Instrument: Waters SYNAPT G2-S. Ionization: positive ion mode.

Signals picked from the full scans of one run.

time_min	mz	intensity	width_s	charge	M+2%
13.15	1181.773	5.5e3	6	-	-
13.15	936.562	5.5e3	6	-	-
13.15	985.856	5.4e3	6	-	-
13.15	1050.575	5.3e3	7	-	-
13.15	933.263	5.3e3	6	-	-
13.15	1112.494	5.2e3	7	-	-
13.15	936.362	5.2e3	6	-	-
13.15	982.539	5.2e3	6	-	-
13.15	1169.014	5.2e3	6	2	-
13.15	985.066	5.1e3	6	-	-
13.15	1181.705	5.1e3	6	-	-
13.15	1100.306	5.0e3	7	-	-
13.15	982.117	5.0e3	7	-	-
13.15	1169.641	4.8e3	6	2	-
13.15	1112.194	4.6e3	8	-	-
13.15	933.061	4.5e3	5	-	-
13.15	1168.950	4.4e3	7	2	-
13.15	1169.073	4.3e3	8	2	-
13.15	1097.424	4.3e3	7	-	-
13.15	1039.793	4.1e3	7	3	-
13.15	933.309	4.1e3	6	-	-
13.15	1181.523	4.1e3	6	2	-
13.15	933.111	4.0e3	7	-	-
13.15	935.613	3.9e3	8	-	-
13.15	1168.893	3.8e3	5	-	-
13.15	1050.741	3.7e3	7	-	-
13.15	982.647	3.6e3	7	-	-
13.15	1039.956	3.5e3	8	-	-
13.15	935.709	3.5e3	6	2	-
13.15	1039.898	3.4e3	7	-	-
13.15	1181.586	3.2e3	7	2	-
13.15	1168.703	3.1e3	8	-	-
13.15	935.760	3.0e3	7	-	-
13.15	1168.825	2.5e3	8	-	-
13.15	888.864	1.6e3	6	-	-
13.17	1169.389	8.9e3	6	1	-
13.17	1166.393	8.3e3	6	-	-
13.17	1169.263	7.3e3	7	1	-
13.17	1166.015	5.8e3	7	2	-
13.17	1166.635	5.3e3	6	-	-
